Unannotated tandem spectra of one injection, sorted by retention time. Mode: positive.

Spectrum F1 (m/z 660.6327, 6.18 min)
292.0788 12
293.0660 1
294.0483 1
318.0640 64
319.0552 11
320.0501 2
321.1901 1
351.1453 4
369.1726 100
370.1436 19
371.1330 2
372.0478 5
373.1148 2
442.1715 1
460.1418 1
472.1958 6
473.2487 3
490.1967 16
491.1792 3
642.2740 2

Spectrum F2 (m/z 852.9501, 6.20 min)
366.3251 1
382.3728 1
386.1020 1
398.3152 24
399.2966 4
400.3006 1
427.3088 1
560.3735 4
561.5128 1
639.0991 1
657.0413 2
706.4012 100
707.3878 47
708.3488 14
832.2190 2
833.0892 2
834.1252 1
835.1818 3

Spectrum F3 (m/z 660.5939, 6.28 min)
218.1156 2
292.1365 9
293.0831 2
318.0662 64
319.0478 12
321.1356 2
352.1781 2
368.1333 2
369.1612 100
370.1698 21
371.1540 2
372.0019 7
373.0797 4
385.0715 2
472.2078 9
473.1891 4
490.1898 12
491.1599 2
629.0050 1
641.0559 5
642.1773 4
643.0432 6

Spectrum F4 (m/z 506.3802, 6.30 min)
148.0190 26
159.0716 13
173.0960 14
201.9964 30
203.0204 14
227.1119 11
307.1192 12
319.1279 13
321.1083 30
337.1051 15
339.1761 22
343.2262 10
349.1951 20
367.1269 100
368.0926 23
369.1219 14
385.1148 13
386.0827 11
470.1052 12
487.0777 18
488.1375 50
489.1940 41

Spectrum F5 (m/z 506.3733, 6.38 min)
148.0743 10
173.0014 11
175.0095 17
202.0486 21
319.0985 10
321.0747 11
325.0903 18
326.1023 13
339.1145 17
343.0978 19
351.0092 45
355.1032 12
367.1459 52
368.1036 14
385.2263 15
441.8943 10
443.0257 12
459.1389 10
487.0724 47
488.1584 51
489.1164 100
490.0934 30

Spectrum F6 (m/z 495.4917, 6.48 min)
145.0287 3
199.9926 4
233.0733 7
261.0526 68
262.0441 14
263.0660 12
275.0773 100
276.0716 27
288.0449 7
302.0694 11
303.0513 2
313.0899 5
330.0770 95
331.0772 19
347.1028 3
432.1393 6
435.2174 3
436.0974 2
460.0831 13
477.1265 76
478.1624 27
479.1335 8

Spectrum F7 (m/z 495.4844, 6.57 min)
145.0549 7
200.0478 3
233.0202 5
261.0668 70
262.0464 17
263.1234 13
275.0597 100
276.1157 27
287.0452 4
302.0916 8
330.0760 98
331.0770 23
332.0323 3
340.0646 4
347.1041 3
432.1237 5
435.0384 4
460.1407 5
461.1042 5
477.1601 78
478.1600 28
479.1172 21

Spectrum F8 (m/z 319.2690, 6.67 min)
165.0443 43
166.0398 3
181.0143 100
182.0174 5
251.0376 23
252.0060 2
259.1035 2
260.0620 1
277.1040 2
287.0649 12
288.0452 1

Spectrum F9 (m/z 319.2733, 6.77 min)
165.0285 41
166.0186 4
181.0119 100
182.0320 9
223.1107 1
251.0260 28
252.0687 6
259.0790 1
277.0799 2
287.0206 10
288.0346 3

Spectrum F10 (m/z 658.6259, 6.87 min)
292.0875 14
293.0572 3
294.0653 5
318.0745 73
319.0547 15
341.0539 100
342.0687 7
349.0444 5
367.1413 40
368.1842 8
369.1152 10
372.0019 6
373.0291 3
470.2083 3
488.1068 7
489.2866 3
615.1194 3
630.2796 3
638.9702 4
640.1467 4
641.0992 3
642.0397 6

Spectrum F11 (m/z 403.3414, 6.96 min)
180.0290 1
191.0074 2
193.9477 2
195.0037 45
196.0216 4
206.9904 2
208.0660 11
209.0107 100
210.0294 9
343.0494 2
361.0811 5
362.0978 1
385.0373 6
386.0210 1

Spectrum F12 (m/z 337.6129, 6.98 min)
149.0576 33
150.0547 7
214.8377 5
215.0196 4
259.0308 9
270.9781 6
272.9917 9
276.8720 6
279.0071 7
293.9717 6
295.1382 4
296.9878 6
302.0076 5
302.9372 5
304.9396 16
305.9686 100
306.9637 21
307.9987 25
318.8900 8
321.9702 98
323.0148 17
323.9347 9

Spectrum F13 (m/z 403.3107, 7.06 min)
180.0712 1
195.0656 38
196.0099 4
206.9991 2
208.0479 15
208.9924 100
209.9896 8
211.0157 1
343.0126 3
361.0742 6
361.9990 1
371.0230 1
384.0191 1
385.0551 6
386.1440 3

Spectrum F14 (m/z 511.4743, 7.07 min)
166.0882 5
219.1026 18
220.1846 3
247.1007 23
248.1082 5
265.1188 53
266.0867 6
275.1176 6
276.0050 2
301.1143 10
302.1701 1
345.2552 2
346.1701 34
347.1535 10
348.1671 1
355.1738 2
394.1275 2
465.3197 2
492.0527 4
493.0419 9
494.0891 6
495.1349 100

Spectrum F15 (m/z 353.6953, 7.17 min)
150.0578 1
165.0366 71
166.0554 6
182.9629 1
214.9677 100
215.9497 7
216.9657 26
254.9756 1
284.9905 79
286.0031 11
286.9929 22
293.0023 4
293.9593 1
295.0061 2
310.9937 3
320.9896 21
322.0107 3
323.0162 6
335.0136 1

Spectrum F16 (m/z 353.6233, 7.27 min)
165.0181 52
166.0497 9
214.9478 100
215.9832 10
216.9472 26
285.0056 74
286.0087 11
286.9999 18
292.9748 5
295.0243 3
310.9658 3
313.0149 1
320.9709 23
321.9616 5
323.0293 4
335.0079 3
336.9707 1
337.9475 4
338.9511 2

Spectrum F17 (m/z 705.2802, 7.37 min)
214.9874 7
215.9928 1
269.9642 1
285.0383 11
321.0447 2
351.0691 1
353.0264 100
354.0160 18
393.0586 1
685.1143 1

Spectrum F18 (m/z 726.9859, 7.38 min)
373.0465 58
374.0737 10
375.0117 100
375.9846 14
376.9932 11
546.9686 1
547.9922 3
548.4720 2
548.9903 3
706.9298 1
709.3030 4
710.3544 1

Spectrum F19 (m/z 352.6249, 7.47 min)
165.0158 69
166.0689 8
214.9848 100
215.9966 8
273.0373 44
274.0554 4
285.0266 88
286.0088 13
290.9752 5
291.9604 2
293.0095 6
293.9664 2
311.0459 4
319.0330 6
320.0111 10
321.0026 26
321.9613 7
325.0045 2
335.9759 43
337.0005 8
337.9777 16
338.8729 3

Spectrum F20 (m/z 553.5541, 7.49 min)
195.0384 5
345.0303 9
383.1035 7
384.0963 5
387.0263 17
388.0979 13
395.1234 100
396.1210 37
397.0998 5
401.1015 25
477.0790 5
493.0612 13
494.1435 5
494.9791 5
505.0595 14
508.0249 9
511.0339 7
520.9919 11
534.0557 11
535.1703 22
536.2527 6
537.0541 39

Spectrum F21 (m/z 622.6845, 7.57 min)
237.0753 5
275.1277 5
306.0966 6
324.1678 11
389.0673 4
407.1818 18
408.1508 4
505.2831 18
523.2874 9
550.2075 7
550.4056 5
551.2935 7
560.3875 6
576.3140 14
577.2956 10
578.3040 6
586.2565 15
587.2998 11
594.3650 21
595.3892 9
604.3259 100
605.3289 22

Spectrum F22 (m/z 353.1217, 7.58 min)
165.0353 57
165.9885 4
214.9498 100
215.9794 8
216.9460 3
255.0321 16
272.9913 22
284.9791 57
286.0326 11
287.0394 3
293.0109 11
306.0843 2
311.0788 3
320.0223 6
321.0129 25
322.0250 5
322.9227 4
324.0218 2
335.0350 11
335.9358 13
337.0132 2
337.9819 6

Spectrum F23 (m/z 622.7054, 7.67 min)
302.1689 7
306.1165 6
324.1423 9
389.1947 13
407.1624 16
476.3278 7
505.3124 12
506.2889 8
523.3373 9
550.3479 14
576.3056 21
577.2944 10
578.2861 6
586.3147 18
587.2786 6
589.0098 20
590.0333 7
594.3040 22
595.2628 6
603.0117 6
604.2986 100
605.3167 29

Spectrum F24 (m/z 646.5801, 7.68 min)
292.0756 10
294.9989 5
308.9969 2
318.0660 75
319.0682 8
324.9162 4
337.1676 4
355.1950 100
356.1829 22
357.1440 3
372.0459 24
373.0550 8
458.2122 9
476.2092 11
477.2220 4
596.8983 3
614.9998 13
618.2766 3
626.9468 5
628.2346 5
628.9418 7
629.2839 3

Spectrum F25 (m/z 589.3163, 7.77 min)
215.9912 8
216.9902 5
244.0138 4
246.9611 5
247.9808 3
259.0084 100
260.0456 12
275.0148 4
303.0277 3
312.9891 12
331.0238 4
501.0246 3
513.0062 3
527.0322 10
528.9864 9
529.9646 3
542.9709 3
556.9264 5
561.0872 5
571.0184 51
572.0101 18
573.0028 6

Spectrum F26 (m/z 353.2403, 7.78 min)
165.0302 50
166.0253 5
214.9535 100
216.0077 11
217.0179 4
254.9956 2
257.0597 2
273.0470 8
274.0486 2
285.0425 77
286.0151 10
286.9621 3
292.9206 5
311.0515 3
320.9874 20
321.9752 8
322.9639 3
335.0148 4
335.9805 4
336.9586 3
337.9589 6
338.9662 2

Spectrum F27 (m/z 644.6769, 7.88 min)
202.0303 2
292.0802 14
293.1072 3
318.0575 80
319.0468 12
320.0552 1
335.1584 2
353.1671 100
354.1712 23
355.1725 3
372.0878 14
373.0536 5
456.1784 6
457.2116 3
474.2130 12
475.1950 3
554.4907 1
616.2264 2
626.3099 2
627.0555 1

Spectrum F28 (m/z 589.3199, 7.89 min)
216.0209 9
216.9730 6
247.0158 5
259.0078 100
259.9795 12
274.9836 7
287.0734 11
303.0152 4
313.0209 15
330.9020 4
501.0663 6
527.0151 11
527.9866 4
528.9955 25
530.0616 5
542.9395 5
557.0115 24
557.9828 7
561.0214 4
570.9963 69
572.0154 18
572.9849 9

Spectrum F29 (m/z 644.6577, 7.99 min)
202.0494 2
235.1742 2
255.0843 1
292.0475 13
293.1154 2
294.1954 1
318.0647 68
319.0287 16
320.0244 1
335.1350 2
353.1616 100
354.2080 24
355.2176 5
372.1249 10
373.0853 4
431.2059 1
456.1517 4
456.4167 2
474.2160 9
475.1823 2
616.3169 4
626.2367 3

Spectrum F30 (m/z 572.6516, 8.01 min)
256.0510 2
339.1011 2
368.1677 2
386.3042 2
455.2065 1
467.2768 1
473.2778 1
509.3191 2
518.3115 6
519.2518 5
520.3038 3
526.2653 3
536.2682 55
537.2613 19
538.2429 3
544.3734 5
545.3112 2
553.6384 2
554.2711 100
554.8885 2
555.2526 27
556.2839 4

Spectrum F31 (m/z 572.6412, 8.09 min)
256.0158 2
317.1567 2
339.1318 2
386.2741 2
455.2419 2
473.3110 2
518.2858 6
519.3328 5
526.2634 3
528.3198 2
536.2963 56
537.2798 20
538.2900 3
540.9960 2
544.3228 8
545.2712 3
553.6816 2
554.3225 100
554.9990 3
555.2931 28
555.8859 2
556.2962 4

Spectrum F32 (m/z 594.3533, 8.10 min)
401.0494 6
492.2902 9
520.3013 6
522.2676 14
532.3175 8
536.2815 10
537.3442 6
538.3459 6
546.2109 5
547.2604 8
548.3108 16
550.2707 46
551.2721 16
558.2532 12
564.2854 71
565.2975 18
566.2761 49
567.3256 9
574.9849 6
576.2407 100
577.2637 93
578.1337 7

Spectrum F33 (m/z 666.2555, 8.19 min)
190.0410 3
202.0283 52
203.0419 5
216.0805 2
258.1041 2
270.0684 2
318.0854 92
319.0529 12
320.0661 2
360.0136 2
372.0739 100
373.0784 22
374.0219 3
478.2956 5
622.3176 11
623.2610 3
629.0444 2
643.0045 4
644.0222 2
644.9282 2
648.2955 9
649.2296 3

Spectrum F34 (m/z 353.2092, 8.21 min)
165.0348 60
166.0220 7
183.0005 2
200.9523 19
214.9871 100
215.9930 7
252.9735 2
263.9597 1
273.0673 5
284.9866 57
285.9955 7
292.9065 3
293.9515 1
311.0128 2
320.0320 1
320.9757 14
322.0421 3
335.0184 3
336.0618 2
336.9557 2
338.0101 2
351.0433 1

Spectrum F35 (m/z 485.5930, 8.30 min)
165.0777 4
175.1143 4
190.9787 2
206.0394 3
238.0968 3
279.1057 4
292.9971 1
322.0956 12
323.1671 3
363.1436 100
364.1219 33
365.0681 2
425.1303 62
426.1651 25
427.1360 4
443.1626 23
444.1300 5
445.2604 8
467.1214 4
468.1948 3
469.0867 4
469.2512 2

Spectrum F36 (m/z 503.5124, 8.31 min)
207.0410 1
238.0542 3
312.0951 2
340.1107 2
381.1303 13
382.1395 16
383.1452 2
443.1829 100
444.1582 33
445.1650 4
461.1455 31
462.1404 6
463.1525 1
485.1234 8
486.1947 6

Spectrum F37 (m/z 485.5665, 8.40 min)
165.0305 6
175.1267 4
176.0489 3
206.0375 4
237.0956 2
238.0391 3
279.1096 3
315.2079 3
322.0858 19
323.0542 5
363.1418 100
364.1248 27
365.0853 3
425.1501 59
426.1641 22
427.2212 4
443.1617 19
444.1601 9
445.1516 9
467.1597 7
468.1897 3
469.1663 6

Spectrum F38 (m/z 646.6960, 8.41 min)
201.9653 2
257.2940 2
275.1629 1
292.1233 6
295.0530 1
318.0413 100
319.0543 12
320.0392 3
360.1047 20
361.0084 4
372.0724 71
373.1118 15
374.0673 2
476.2675 4
477.2736 3
619.2823 1
628.2509 2

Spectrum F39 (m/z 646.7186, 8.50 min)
201.9967 2
257.1920 2
274.1536 1
292.0264 2
318.0555 100
319.0647 19
320.1329 2
345.0657 2
360.0354 21
361.0271 4
372.0499 72
373.0598 15
374.0828 2
458.2160 1
476.2597 5
614.2877 1
619.3405 1

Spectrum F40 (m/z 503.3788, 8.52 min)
201.0519 65
202.0857 8
225.1135 9
239.1482 7
267.1119 13
268.1501 8
279.1035 7
285.1630 35
303.1683 7
381.1773 7
382.1452 10
425.2165 8
443.1459 88
444.1877 13
446.2540 18
455.0865 7
461.1085 28
467.2276 21
485.1534 100
486.1150 33
487.3215 33
488.3014 21

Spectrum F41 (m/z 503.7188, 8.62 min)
201.0033 23
267.2151 7
278.0653 29
285.1798 13
381.1600 20
382.1136 17
383.1399 9
428.3482 10
443.1516 100
444.1516 31
446.2731 28
461.1889 36
462.1076 12
467.3008 10
470.3256 19
470.9809 61
472.0016 12
472.9830 9
485.1457 50
486.1707 25
487.2671 80
488.3102 69

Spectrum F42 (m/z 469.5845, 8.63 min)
142.9597 1
171.0243 19
172.0537 1
200.1472 4
241.1423 2
241.8013 1
270.0454 40
271.1379 3
284.0462 1
299.2375 100
300.1940 17
301.2298 5
345.0624 2
355.4208 2
409.1221 1
450.9933 1
451.3452 3
452.2513 5
452.9883 3
467.2560 2

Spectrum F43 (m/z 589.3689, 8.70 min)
247.0488 4
259.0388 5
274.9606 3
286.9886 12
288.0294 11
313.0144 7
440.9413 3
469.0097 6
470.0662 4
496.9488 5
501.0325 5
511.0096 20
512.0288 7
529.0106 18
529.9941 9
531.0321 4
556.9335 5
561.0749 12
562.0533 4
571.0388 100
572.0055 31
573.0529 7

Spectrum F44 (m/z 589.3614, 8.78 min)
259.0156 8
275.0361 4
287.0313 8
288.0129 10
302.9806 3
312.9890 4
468.9746 6
469.9872 3
501.0298 3
510.9816 16
512.0000 8
513.0437 5
529.0486 19
530.0362 17
530.9587 3
543.0421 4
556.9803 10
561.0287 13
562.0417 7
571.0071 100
571.9943 28
573.0131 7

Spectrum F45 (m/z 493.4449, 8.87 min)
219.1481 5
247.1293 6
267.1359 5
295.1315 7
301.1520 9
302.1676 4
346.1440 37
347.1580 7
349.1344 10
350.1331 4
374.1810 2
394.1372 78
395.1697 18
396.1877 2
422.1476 3
448.2363 19
448.9033 2
449.1891 4
465.2473 100
466.2675 27
467.2722 2
475.2225 2

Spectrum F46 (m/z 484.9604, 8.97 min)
171.0717 20
255.9664 3
277.1249 3
284.1188 26
285.1057 5
313.2654 100
314.2818 26
315.2576 13
322.1315 31
334.1047 9
363.1447 32
364.1166 10
379.0851 3
425.1694 42
426.1749 11
441.1204 10
442.2035 5
443.1772 53
444.1713 17
466.3218 3
467.1501 13
468.1839 6

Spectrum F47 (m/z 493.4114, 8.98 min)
219.0735 6
247.0818 5
261.0419 7
287.1191 7
295.0900 4
301.1494 7
301.3017 3
330.0993 3
346.1558 39
347.1859 4
349.2287 9
394.1354 86
395.1076 23
422.1620 6
448.2003 20
449.1836 10
464.7206 3
465.2238 100
466.1927 26
475.1927 5
476.1511 4
477.1259 5

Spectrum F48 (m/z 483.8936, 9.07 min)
171.0400 17
172.0542 1
191.0369 2
255.0057 1
284.1045 37
285.0805 5
313.2571 100
314.2583 17
315.2287 2
322.1067 4
334.0123 1
363.1367 9
378.1800 2
379.1767 1
425.1447 8
440.1450 2
441.1389 50
442.1506 18
443.1151 6
465.2332 4
466.2162 3
467.1122 1

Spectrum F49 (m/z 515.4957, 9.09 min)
297.0309 7
332.9246 8
345.1035 8
360.9994 8
361.9932 6
378.1852 18
409.1851 7
445.2237 7
471.1103 7
472.1777 26
473.2083 8
481.0043 12
482.2363 8
483.1346 58
485.0903 8
487.2477 37
488.1681 18
496.1371 100
497.1250 40
498.0038 8
499.1467 12
499.5889 7

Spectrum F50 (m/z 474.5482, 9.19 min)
148.0349 13
149.0866 5
157.0243 5
171.0779 6
173.1536 5
199.1306 6
201.9854 100
202.9468 13
255.1726 8
256.1805 4
268.0829 8
273.2089 11
335.1628 5
353.1776 65
354.1599 12
355.1555 6
360.1025 5
374.2882 6
414.2641 6
454.9679 5
456.1682 6
457.3277 4

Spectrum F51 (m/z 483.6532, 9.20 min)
171.0408 14
191.0235 1
214.2148 1
255.9747 2
283.7103 2
284.1159 21
285.0980 4
295.2355 2
313.2571 100
314.2759 20
315.2083 2
322.1094 4
334.0858 2
363.1143 11
423.1662 2
425.0941 7
441.1255 14
442.2059 3
443.1635 7
465.2650 3
466.2726 2
467.1888 4

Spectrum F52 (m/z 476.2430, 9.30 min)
145.0765 2
148.0230 8
159.9936 6
173.0929 2
201.0578 3
201.9958 100
203.0194 14
203.9727 2
215.1803 2
215.9962 2
257.2242 26
258.2330 3
270.0618 2
275.1535 15
276.1236 2
282.0308 3
283.0774 2
311.1556 2
350.1727 2
353.2057 3
355.1881 3
458.2361 5

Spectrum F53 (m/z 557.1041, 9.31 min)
245.0531 2
493.2318 1
496.9222 3
511.0426 1
512.1235 3
513.0227 10
514.2079 3
515.0486 2
524.0492 2
525.0087 35
526.0335 43
527.0160 11
527.9877 2
529.0143 5
529.9686 1
538.9998 100
539.9818 34
541.0448 5
555.1836 13

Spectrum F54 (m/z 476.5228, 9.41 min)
148.0101 10
159.1108 3
160.0316 3
187.1016 4
202.0037 100
202.9678 6
204.0819 3
257.2203 28
258.1915 4
275.2045 12
276.2911 2
282.0423 3
311.1133 3
346.2374 2
355.1852 2
356.1700 2
364.1739 10
431.2704 4
434.2286 2
458.2697 5
459.2741 3
460.1639 2

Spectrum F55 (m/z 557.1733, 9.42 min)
282.9289 2
300.9692 3
469.0478 3
496.9887 10
499.0247 2
510.9585 2
512.9692 5
513.1895 2
514.0517 3
515.0389 3
525.0386 45
526.0328 32
526.9977 10
528.0050 2
529.0197 8
530.0511 5
530.9470 4
539.0471 100
540.0330 36
541.0034 9
542.0477 3
555.2322 69

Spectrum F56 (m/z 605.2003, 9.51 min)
242.9585 3
247.0409 5
259.0480 14
260.9797 6
275.0088 7
301.0012 8
303.0164 16
329.0090 11
331.0315 9
501.0490 3
527.0018 5
529.0552 3
543.0100 5
545.0058 51
546.0414 13
555.0479 6
558.9744 8
572.9594 10
573.9600 3
576.9825 3
586.9917 100
587.9762 28

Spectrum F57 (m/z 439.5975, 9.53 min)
161.0659 14
173.0627 100
174.0673 24
187.1196 5
198.0841 30
199.0944 18
200.0643 6
211.0799 10
212.0917 12
213.1071 12
241.2357 4
255.2030 4
269.1826 4
283.2686 7
311.0483 5
323.0842 5
323.2269 4
329.2123 5
341.1907 85
342.1898 15
343.2939 7
421.2943 15

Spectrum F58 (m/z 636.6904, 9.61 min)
247.1264 10
248.0913 3
249.1335 2
288.9285 1
291.1359 3
293.3195 2
306.1761 100
307.1937 22
308.1118 2
324.3333 1
351.1442 3
353.1561 64
354.2200 10
409.2919 3
422.0221 1
431.1526 3
482.3965 1
487.1162 1
577.3528 40
578.3409 11
579.2981 2
621.2471 2

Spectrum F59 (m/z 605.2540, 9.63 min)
247.0155 6
258.9890 10
260.9744 6
275.0256 13
287.0504 4
300.9496 8
303.0143 10
329.0374 12
331.0638 6
500.9960 5
526.9946 4
531.1624 5
544.9819 50
545.9862 14
546.9966 4
554.9969 4
559.0156 7
561.0009 4
572.9612 12
574.0350 4
586.9874 100
587.9905 33

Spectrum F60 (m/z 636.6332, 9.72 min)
247.1848 8
289.2097 7
306.1837 100
307.1753 20
308.2041 3
324.1659 20
325.1838 5
333.1940 3
335.2368 3
351.1758 27
352.1839 6
353.1957 20
354.1812 3
394.1685 47
395.1732 11
396.1775 4
575.3116 14
576.3007 9
577.3055 10
578.4064 6
618.2367 4
621.2729 9

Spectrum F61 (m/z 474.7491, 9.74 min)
148.0073 11
160.0149 8
173.1018 5
185.0809 5
199.0462 4
202.0108 100
203.0119 14
204.0484 4
238.0616 4
255.2283 7
268.0626 10
270.0327 3
273.2272 14
320.0913 4
335.1434 6
353.1599 75
354.1487 17
369.1554 10
370.2303 4
371.1726 4
456.1814 6
457.1913 3

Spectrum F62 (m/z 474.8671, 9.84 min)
147.9016 6
148.0441 6
159.9412 8
201.0343 7
201.9941 100
203.0031 6
255.2710 7
257.2065 15
306.2404 5
336.1089 7
353.1382 40
354.1327 10
369.0826 8
375.0420 8
396.2102 5
416.3657 7
455.1131 5
455.3750 7
456.3392 7
457.3009 5
458.2936 21
459.1746 6

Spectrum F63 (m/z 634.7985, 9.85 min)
247.0544 8
263.2005 6
289.1371 9
290.1036 3
306.1878 100
307.1819 11
308.2107 3
324.2465 27
335.0469 4
351.1774 26
353.1686 10
394.1808 46
395.1817 9
509.2298 4
521.2361 6
571.0759 3
575.3007 22
576.2543 6
577.1998 3
580.5530 3
615.2228 6
618.3123 5

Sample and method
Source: Fungi
Mass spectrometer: amaZon X
Preparation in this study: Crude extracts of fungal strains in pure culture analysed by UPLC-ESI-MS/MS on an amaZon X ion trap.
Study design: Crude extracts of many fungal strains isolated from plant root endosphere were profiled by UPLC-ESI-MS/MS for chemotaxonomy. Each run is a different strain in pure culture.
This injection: setting: root endosphere isolate; material: crude extract of pure fungal culture; method: UPLC-ESI-MS/MS, amaZon X
Study: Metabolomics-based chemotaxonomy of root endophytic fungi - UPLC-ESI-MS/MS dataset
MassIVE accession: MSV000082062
